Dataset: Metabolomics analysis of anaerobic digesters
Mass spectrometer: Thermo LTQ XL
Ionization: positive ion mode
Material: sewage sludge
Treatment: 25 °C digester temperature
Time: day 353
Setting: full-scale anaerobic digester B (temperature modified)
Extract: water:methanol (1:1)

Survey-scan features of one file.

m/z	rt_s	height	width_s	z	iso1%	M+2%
274.281	395	1.2e5	15	1	7	-
275.284	395	2.3e4	15	-	-	-
212.118	395	9.3e3	9	-	-	-
113.153	395	7.2e3	9	-	-	-
300.289	396	1.4e5	11	1	17	-
242.236	396	8.0e3	6	-	-	-
275.282	396	2.6e4	11	-	-	-
112.888	396	1.4e4	19	-	-	-
262.237	396	1.1e4	19	-	-	-
394.352	396	8.5e3	36	-	-	-
256.257	396	8.2e3	21	-	-	-
273.223	396	8.1e3	11	-	-	-
275.330	396	7.4e3	11	-	-	-
81.987	397	1.4e4	24	-	-	-
541.261	398	1.2e4	10	-	-	-
274.142	399	2.8e4	19	-	-	-
286.273	399	2.0e4	11	-	-	-
274.297	399	1.9e4	23	-	-	-
274.222	399	8.7e3	12	-	-	-
242.238	399	7.0e3	22	-	-	-
274.261	400	6.6e4	16	-	-	-
274.286	400	6.3e4	14	-	-	-
272.258	400	4.6e4	11	1	17	-
275.272	400	4.0e4	18	-	-	-
274.315	400	1.5e4	15	-	-	-
274.234	400	1.3e4	11	-	-	-
284.098	401	7.6e4	22	-	-	-
368.425	401	3.4e4	9	1	26	-
274.209	401	2.1e4	17	-	-	-
274.251	401	2.1e4	6	-	-	-
274.338	401	1.9e4	7	-	-	-
330.311	401	1.7e4	13	-	-	-
247.246	401	1.4e4	16	-	-	-
207.159	401	1.1e4	8	-	-	-
223.074	401	7.5e3	25	-	-	-
114.091	402	1.6e4	22	-	-	-
318.279	402	1.5e4	7	-	-	-
521.335	402	1.2e4	11	-	-	-
258.242	403	9.9e4	9	1	17	-
322.054	403	2.0e4	21	-	-	-
316.295	403	1.3e4	8	-	-	-
318.306	403	8.7e3	10	-	-	-
286.106	403	8.4e3	13	-	-	-
342.373	403	8.2e3	5	-	-	-
526.430	403	8.2e3	23	-	-	-
306.080	403	7.3e3	7	-	-	-
329.324	403	7.1e3	23	-	-	-
60.044	404	3.1e5	10	-	-	-
363.329	404	8.8e3	19	-	-	-
79.989	405	2.5e5	8	-	-	-
246.242	405	1.0e5	14	-	-	-
274.339	405	1.6e4	9	-	-	-
312.362	405	8.9e3	10	-	-	-
285.102	405	7.9e3	17	-	-	-
399.358	405	7.9e3	13	-	-	-
274.290	405	3.1e4	19	-	-	-
170.128	405	1.0e4	16	-	-	-
468.389	405	8.5e3	5	-	-	-
113.071	405	7.6e3	11	-	-	-
274.281	406	7.1e4	9	-	-	-
124.094	406	1.0e4	23	-	-	-
330.336	407	3.6e4	27	-	-	-
358.367	407	2.9e4	28	-	-	-
356.352	407	1.8e4	33	-	-	-
96.921	407	1.4e4	9	-	-	-
284.330	408	2.6e4	8	-	-	-
111.066	408	1.8e4	13	-	-	-
242.284	409	1.8e5	26	1	13	-
362.326	411	3.2e4	14	-	-	-
518.316	411	8.5e3	14	-	-	-
223.075	411	7.8e3	5	-	-	-
165.109	412	5.0e4	14	-	-	-
331.339	412	9.0e3	26	-	-	-
325.072	413	1.4e4	27	-	-	-
320.294	413	1.3e4	11	-	-	-
256.299	413	1.3e4	6	-	-	-
429.318	413	1.2e4	15	-	-	-
325.227	413	1.1e4	13	-	-	-
131.162	413	8.8e3	17	-	-	-
176.139	414	2.2e4	23	-	-	-
370.331	414	2.0e4	23	-	-	-
262.201	414	1.3e4	18	-	-	-
393.247	414	1.1e4	17	-	-	-
170.128	414	1.1e4	5	-	-	-
117.113	414	1.0e4	11	-	-	-
371.265	414	9.0e3	14	-	-	-
212.118	414	8.0e3	12	-	-	-
564.357	415	2.3e4	12	-	-	-
60.044	415	3.6e5	6	-	-	-
79.989	415	2.8e5	11	-	-	-
214.252	415	1.0e5	9	1	13	-
228.268	415	7.6e4	7	1	14	-
287.116	415	6.1e4	47	1	15	-
165.109	415	5.1e4	4	-	-	-
344.167	415	9.7e3	7	-	-	-
411.321	415	7.7e3	19	-	-	-
64.015	416	1.8e5	32	-	-	-
118.086	416	4.9e4	60	-	-	-
372.347	416	4.9e4	12	1	24	-
314.268	416	9.5e3	10	-	-	-
585.287	416	9.1e3	26	-	-	-
195.122	416	9.0e3	13	-	-	-
95.024	416	7.9e3	19	-	-	-
218.211	417	5.1e4	12	1	18	-
96.921	417	1.3e4	13	-	-	-
260.222	417	1.1e4	28	-	-	-
287.116	418	5.3e4	5	1	17	-
164.114	418	2.1e4	4	-	-	-
260.258	418	1.6e4	13	-	-	-
111.066	418	1.4e4	18	-	-	-
286.105	419	8.8e3	5	-	-	-
200.237	420	2.0e5	7	1	11	-
246.206	420	1.5e5	25	-	-	-
69.044	420	1.5e4	13	-	-	-
316.196	420	8.0e3	5	-	-	-
391.283	421	8.6e3	20	-	-	-
247.210	423	1.4e4	4	-	-	-
186.221	424	1.1e5	5	-	-	-
258.278	425	3.4e4	13	-	-	-
118.086	425	2.6e4	8	-	-	-
289.113	425	7.0e3	17	-	-	-
334.294	426	7.7e4	6	1	17	-
287.116	426	6.9e4	6	-	-	-
302.268	426	1.7e4	13	-	-	-
230.239	427	1.4e4	7	-	-	-
230.256	427	1.1e4	10	-	-	-
629.313	427	1.1e4	23	-	-	-
580.352	427	9.3e3	15	-	-	-
164.115	428	1.3e4	8	-	-	-
114.091	428	1.1e4	9	-	-	-
194.660	428	7.2e3	15	-	-	-
288.253	429	8.4e4	24	1	18	-
60.044	430	3.6e5	5	-	-	-
123.091	430	2.3e5	30	-	-	-
165.109	430	6.9e4	4	-	-	-
459.350	430	1.6e4	17	-	-	-
455.347	430	1.1e4	30	-	-	-
438.378	430	1.1e4	32	-	-	-
81.044	430	1.0e4	22	-	-	-
83.060	430	9.6e3	50	-	-	-
608.383	431	2.7e4	9	1	35	-
398.001	431	1.2e4	23	-	-	-
202.216	432	1.9e4	4	-	-	-
267.171	432	7.9e3	13	-	-	-
60.044	432	3.8e5	4	-	-	-
302.305	432	4.7e4	8	-	-	-
124.094	432	1.5e4	11	-	-	-
207.159	432	8.9e3	8	-	-	-
130.158	433	2.4e5	13	-	-	-
286.118	433	1.9e4	11	-	-	-
286.121	433	1.3e4	7	-	-	-
337.125	433	1.2e4	27	-	-	-
166.113	433	1.0e4	14	-	-	-
178.125	433	9.6e3	33	-	-	-
679.490	433	9.5e3	5	-	-	-
526.430	433	7.3e3	11	-	-	-
112.896	434	2.0e4	7	-	-	-
56.049	434	7.5e3	11	-	-	-
274.237	435	1.9e4	23	-	-	-
303.308	435	1.2e4	47	-	-	-
321.151	435	1.1e4	30	-	-	-
146.093	435	1.1e4	28	-	-	-
158.996	435	1.1e4	6	-	-	-
269.079	435	9.2e3	4	-	-	-
158.012	435	8.8e3	11	-	-	-
79.029	435	8.7e3	13	-	-	-
131.162	436	1.3e4	44	-	-	-
286.106	436	1.1e4	19	-	-	-
114.892	436	7.9e3	31	-	-	-
114.091	437	1.0e4	4	-	-	-
624.379	437	9.9e3	8	-	-	-
165.109	438	6.9e4	8	-	-	-
298.185	438	4.0e4	25	1	19	-
279.170	438	3.9e4	12	1	25	-
359.221	438	1.8e4	9	-	-	-
334.295	439	1.5e4	5	-	-	-
319.115	440	4.0e4	27	-	-	-
164.115	440	1.3e4	13	-	-	-
287.116	441	8.8e4	14	-	-	-
361.730	441	2.1e4	15	-	-	-
546.398	441	1.4e4	31	-	-	-
717.466	441	3.3e5	13	1	31	8
652.411	441	2.2e4	8	-	-	-
265.154	441	1.7e4	17	-	-	-
286.107	441	1.6e4	5	-	-	-
399.357	441	1.5e4	9	-	-	-
720.468	441	1.1e4	11	-	-	-
340.259	442	8.3e4	12	2	71	-
66.149	442	1.1e4	46	-	-	-
738.568	443	5.8e4	35	-	-	-
698.484	443	2.8e4	11	2	70	-
114.091	443	1.7e4	9	-	-	-
83.060	443	7.2e3	19	-	-	-
361.228	444	3.8e4	13	-	-	-
199.038	444	8.3e3	17	-	-	-
719.462	445	2.0e4	29	-	-	-
391.283	445	1.3e4	6	-	-	-
260.221	445	1.3e4	50	-	-	-
358.270	445	1.3e4	19	-	-	-
624.379	445	8.5e3	7	-	-	-
165.109	446	6.8e4	9	-	-	-
286.118	446	2.9e4	6	-	-	-
780.453	446	1.4e4	12	-	-	-
326.066	446	1.1e4	28	-	-	-
398.002	446	9.9e3	19	-	-	-
300.201	446	7.0e3	5	-	-	-
64.015	447	2.0e5	31	-	-	-
739.570	447	1.6e4	13	-	-	-
96.921	447	1.2e4	16	-	-	-
306.263	447	1.0e4	8	-	-	-
197.164	447	9.5e3	17	-	-	-
503.376	447	8.2e3	15	-	-	-
704.502	448	1.9e4	25	-	-	-
359.211	448	9.7e3	12	-	-	-
737.564	448	1.4e5	41	-	-	-
753.435	448	4.6e4	20	1	38	30
158.995	448	1.1e4	6	-	-	-
69.044	448	8.3e3	5	-	-	-
459.316	448	7.8e3	4	-	-	-
123.091	449	3.3e5	9	-	-	-
268.096	449	2.2e4	17	-	-	-
360.737	449	2.0e4	11	-	-	-
358.367	449	9.1e3	8	-	-	-
359.243	450	1.5e4	11	-	-	-
679.484	450	1.2e4	6	-	-	-
60.044	451	3.4e5	7	-	-	-
199.180	451	1.0e4	29	-	-	-
114.091	452	1.9e4	6	-	-	-
166.113	452	8.4e3	11	-	-	-
414.321	453	2.3e4	30	-	-	-
325.072	453	1.2e4	34	-	-	-
286.121	453	1.1e4	6	-	-	-
679.490	454	1.6e4	8	-	-	-
104.992	454	1.3e4	13	-	-	-
704.504	454	1.1e4	15	-	-	-
146.980	454	1.1e4	57	-	-	-
696.437	454	1.0e4	14	-	-	-
207.158	454	9.6e3	17	-	-	-
370.331	454	9.2e3	15	-	-	-
155.154	455	3.3e4	20	-	-	-
289.096	455	1.6e4	9	-	-	-
286.108	455	1.4e4	6	-	-	-
438.378	455	8.2e3	21	-	-	-
194.661	455	8.0e3	35	-	-	-
378.321	456	1.3e4	38	-	-	-
288.117	456	1.3e4	18	-	-	-
182.031	456	8.3e3	12	-	-	-
246.206	457	1.6e5	29	-	-	-
286.120	457	2.3e4	25	-	-	-
268.103	457	1.4e4	61	-	-	-
164.118	457	1.0e4	7	-	-	-
64.015	457	2.5e5	10	-	-	-
158.012	457	1.2e4	10	-	-	-
69.044	458	1.1e4	26	-	-	-
171.068	458	1.1e4	12	-	-	-
180.978	458	8.2e3	10	-	-	-
267.171	458	7.1e3	20	-	-	-
79.989	459	3.9e5	8	-	-	-
120.966	459	1.2e4	13	-	-	-
161.107	459	1.2e4	6	-	-	-
165.109	460	1.1e5	13	-	-	-
81.987	460	2.0e4	19	-	-	-
207.159	460	8.9e3	5	-	-	-
144.080	460	8.7e3	6	-	-	-
111.091	462	1.2e4	28	-	-	-
740.463	463	8.4e3	19	-	-	-
285.289	463	7.6e3	4	-	-	-
60.044	464	3.8e5	6	-	-	-
247.209	464	1.8e4	30	-	-	-
382.028	464	9.9e3	21	-	-	-
281.116	464	9.3e3	19	-	-	-
384.358	464	6.9e3	5	-	-	-
165.109	465	1.2e5	5	1	6	-
379.248	465	1.9e4	6	-	-	-
112.895	465	1.7e4	19	-	-	-
124.086	465	1.3e4	67	-	-	-
225.134	465	1.1e4	19	-	-	-
82.970	465	7.4e3	13	-	-	-
344.254	466	1.5e4	27	-	-	-
703.501	466	1.1e4	11	-	-	-
419.276	466	1.9e4	31	-	-	-
330.336	466	1.1e4	16	-	-	-
286.106	467	1.7e4	28	-	-	-
146.094	467	1.4e4	14	-	-	-
232.190	467	1.2e4	22	-	-	-
356.351	467	1.2e4	16	-	-	-
265.154	467	1.1e4	23	-	-	-
150.094	467	7.1e3	8	-	-	-
117.113	468	2.9e4	9	-	-	-
164.079	468	9.3e3	33	-	-	-
286.108	469	1.2e4	9	-	-	-
164.140	470	9.9e3	21	-	-	-
164.049	470	9.9e3	27	-	-	-
263.178	471	7.5e3	10	-	-	-
82.052	471	7.5e3	6	-	-	-
104.106	471	7.4e3	11	-	-	-
401.261	472	3.1e4	8	2	33	-
368.752	474	9.3e3	9	-	-	-
295.164	475	1.4e4	27	-	-	-
212.086	475	1.1e4	18	-	-	-
83.060	475	1.0e4	39	-	-	-
171.068	475	8.3e3	17	-	-	-
114.892	475	8.0e3	10	-	-	-
178.122	475	2.2e4	14	-	-	-
109.075	475	1.1e4	5	-	-	-
500.379	475	8.9e3	24	-	-	-
204.141	475	7.9e3	8	-	-	-
246.189	476	1.6e4	14	-	-	-
101.073	476	1.3e4	5	-	-	-
380.300	476	9.8e3	8	-	-	-
230.139	476	6.9e3	5	-	-	-
60.044	477	3.7e5	8	-	-	-
263.142	477	1.7e4	20	-	-	-
166.113	477	1.3e4	10	-	-	-
390.764	477	1.2e4	4	-	-	-
163.968	477	9.5e3	50	-	-	-
472.315	479	5.6e4	11	2	90	-
475.325	479	1.3e4	16	-	-	-
464.333	479	1.1e4	15	2	87	-
433.739	479	1.1e4	18	-	-	-
423.776	479	8.5e3	9	-	-	-
60.044	480	3.6e5	8	-	-	-
245.185	480	1.3e5	14	-	-	-
287.116	480	1.1e5	43	-	-	-
453.342	480	1.0e5	8	2	47	-
423.274	480	3.4e4	10	-	-	-
109.076	480	2.6e4	12	-	-	-
325.069	480	1.2e4	14	-	-	-
483.813	480	1.0e4	10	-	-	-
382.028	480	8.0e3	21	-	-	-
438.378	480	7.1e3	14	-	-	-
64.015	481	2.3e5	7	-	-	-
192.141	481	3.7e4	40	-	-	-
372.347	481	1.2e4	34	-	-	-
218.033	481	7.4e3	17	-	-	-
419.723	482	8.2e3	19	-	-	-
100.112	483	8.6e3	17	-	-	-
165.109	484	1.5e5	10	-	-	-
117.113	484	2.5e4	7	-	-	-
112.895	484	1.5e4	55	-	-	-
402.313	484	1.4e4	10	2	51	-
107.055	484	1.1e4	23	-	-	-
95.060	484	1.1e4	55	-	-	-
232.190	484	1.0e4	5	-	-	-
459.350	484	7.7e3	5	-	-	-
61.047	484	7.3e3	5	-	-	-
164.106	484	4.7e4	4	-	-	-
286.122	484	1.4e4	14	-	-	-
330.238	484	1.2e4	18	-	-	-
316.222	484	9.1e3	21	-	-	-
398.002	484	8.5e3	32	-	-	-
445.287	485	2.2e4	14	-	-	-
268.097	485	2.0e4	11	-	-	-
286.119	485	1.9e4	14	-	-	-
286.107	485	1.8e4	15	-	-	-
146.094	485	1.5e4	7	-	-	-
409.258	485	1.4e4	14	-	-	-
165.115	485	1.1e4	13	-	-	-
330.336	485	7.4e3	21	-	-	-
164.106	486	5.5e4	17	-	-	-
202.180	486	3.4e4	12	-	-	-
434.790	486	1.4e4	7	-	-	-
263.178	486	9.6e3	8	-	-	-
164.122	486	8.8e3	38	-	-	-
194.662	486	8.8e3	29	-	-	-
391.284	486	8.7e3	9	-	-	-
111.091	487	1.3e4	17	-	-	-
164.140	489	1.0e4	23	-	-	-
345.170	489	7.3e3	13	-	-	-
60.044	490	3.5e5	5	-	-	-
104.992	490	2.2e4	4	-	-	-
455.752	490	1.4e4	17	2	47	-
446.338	490	1.4e4	6	-	-	-
445.789	490	1.1e4	13	-	-	-
358.367	490	9.7e3	48	-	-	-
232.144	490	8.4e3	6	-	-	-
261.130	490	8.0e3	8	-	-	-
130.158	491	4.1e4	6	-	-	-
237.123	491	1.3e4	18	-	-	-
306.263	491	1.2e4	47	-	-	-
281.188	491	9.6e3	26	-	-	-
254.157	491	8.6e3	23	-	-	-
166.116	491	7.6e3	13	-	-	-
165.109	492	1.9e5	8	1	7	4
118.086	492	1.1e5	27	-	-	-
74.096	492	8.2e4	46	-	-	-
325.072	492	1.4e4	29	-	-	-
293.127	492	1.3e4	50	-	-	-
105.042	492	1.2e4	9	-	-	-
274.237	492	8.6e3	15	-	-	-
253.085	493	2.5e4	29	-	-	-
279.159	493	2.0e4	12	-	-	-
334.045	493	1.3e4	11	-	-	-
212.086	493	1.1e4	14	-	-	-
449.216	493	1.0e4	12	-	-	-
438.379	493	9.8e3	9	-	-	-
199.180	493	8.8e3	14	-	-	-
456.804	493	8.7e3	7	-	-	-
478.266	493	8.6e3	14	-	-	-
82.970	493	8.5e3	27	-	-	-
